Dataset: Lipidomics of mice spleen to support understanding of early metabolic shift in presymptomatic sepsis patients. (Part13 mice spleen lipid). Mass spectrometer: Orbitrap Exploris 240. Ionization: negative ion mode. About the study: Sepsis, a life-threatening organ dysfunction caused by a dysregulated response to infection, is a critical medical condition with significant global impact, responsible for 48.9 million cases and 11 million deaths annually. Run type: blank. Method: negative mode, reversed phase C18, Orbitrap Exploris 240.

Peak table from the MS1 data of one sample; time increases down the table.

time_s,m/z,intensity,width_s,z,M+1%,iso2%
882,233.931,3.6e4,9,-,-,-
882,339.915,3.0e4,29,-,-,-
882,410.812,2.6e4,20,-,-,-
882,525.866,2.4e4,25,-,-,-
882,459.884,2.4e4,9,-,-,-
882,728.812,2.2e4,6,-,-,-
883,608.331,3.1e4,12,-,-,-
883,637.833,2.6e4,46,-,-,-
883,742.657,2.5e4,8,-,-,-
884,698.796,2.1e4,6,-,-,-
886,638.834,3.1e4,14,-,-,-
886,592.837,2.9e4,32,-,-,-
886,731.312,2.8e4,81,-,-,-
886,296.951,2.5e4,22,-,-,-
886,344.135,2.4e4,20,-,-,-
886,384.875,2.4e4,19,-,-,-
886,218.934,2.4e4,76,-,-,-
888,730.310,4.2e4,73,2,57,-
888,786.402,2.9e4,5,-,-,-
888,667.857,2.3e4,11,-,-,-
888,784.404,2.2e4,5,-,-,-
889,793.656,3.9e4,6,1,77,-
889,360.857,3.1e4,24,-,-,-
889,526.853,3.0e4,17,-,-,-
889,537.900,2.4e4,11,-,-,-
889,722.417,2.2e4,23,-,-,-
890,770.797,2.7e4,5,-,-,-
890,877.662,2.4e4,7,-,-,-
890,323.997,2.1e4,7,-,-,-
891,626.584,5.2e4,5,-,-,-
891,782.687,2.7e4,5,-,-,-
891,564.820,2.1e4,19,-,-,-
892,599.565,5.6e4,3,-,-,-
892,825.414,4.8e4,3,-,-,-
892,922.400,3.7e4,3,-,-,-
892,363.942,2.8e4,18,-,-,-
892,677.581,2.6e4,3,-,-,-
892,646.788,2.2e4,12,-,-,-
892,289.938,2.1e4,7,-,-,-
892,624.861,2.2e4,10,-,-,-
893,488.828,2.5e4,17,-,-,-
893,233.155,2.3e4,17,-,-,-
893,615.844,2.2e4,18,-,-,-
893,608.193,2.1e4,38,-,-,-
894,328.904,2.7e4,14,-,-,-
894,726.661,2.6e4,10,-,-,-
894,311.934,2.1e4,17,-,-,-
894,455.863,2.8e4,21,-,-,-
894,281.950,2.5e4,40,-,-,-
894,384.875,2.4e4,47,-,-,-
894,728.813,2.2e4,28,-,-,-
894,315.965,2.2e4,19,-,-,-
895,773.662,2.6e4,11,-,-,-
895,696.860,2.4e4,12,-,-,-
896,525.143,2.1e4,14,-,-,-
896,393.893,2.1e4,81,-,-,-
896,746.642,3.3e4,6,-,-,-
896,495.108,2.6e4,59,-,-,-
896,535.289,2.3e4,62,-,-,-
897,776.570,4.6e4,5,-,-,-
898,284.899,3.0e4,61,-,-,-
898,877.662,2.5e4,8,-,-,-
898,624.799,2.3e4,12,-,-,-
898,556.813,2.3e4,26,-,-,-
898,550.857,2.1e4,17,-,-,-
898,290.873,2.3e4,77,-,-,-
899,520.838,2.8e4,38,-,-,-
899,364.939,2.4e4,35,-,-,-
899,322.872,2.3e4,44,-,-,-
900,626.253,3.0e4,26,-,-,-
900,264.030,2.4e4,27,-,-,-
900,631.820,2.3e4,15,-,-,-
900,725.815,2.1e4,32,-,-,-
900,712.644,2.3e4,5,-,-,-
900,638.831,2.2e4,16,-,-,-
902,362.874,2.5e4,29,-,-,-
902,766.784,2.6e4,22,-,-,-
902,776.813,2.6e4,48,-,-,-
903,874.615,2.1e4,7,-,-,-
904,732.309,3.5e4,25,-,-,-
904,696.652,2.5e4,6,-,-,-
904,259.816,2.2e4,33,-,-,-
905,250.981,2.2e4,7,-,-,-
905,529.146,2.2e4,44,-,-,-
906,740.677,5.3e4,8,1,35,-
906,735.844,2.2e4,36,-,-,-
907,808.664,2.2e4,5,-,-,-
907,730.648,2.7e4,6,-,-,-
907,523.850,2.2e4,12,-,-,-
908,757.670,3.0e4,11,-,-,-
908,770.687,2.7e4,13,-,-,-
908,544.184,2.3e4,51,-,-,-
909,391.897,2.6e4,8,-,-,-
911,506.861,2.6e4,29,-,-,-
911,525.144,2.4e4,12,-,-,-
913,387.876,2.2e4,24,-,-,-
913,391.886,2.3e4,7,-,-,-
913,609.558,2.1e4,24,-,-,-
917,853.445,4.1e4,3,-,-,-
917,564.820,2.2e4,28,-,-,-
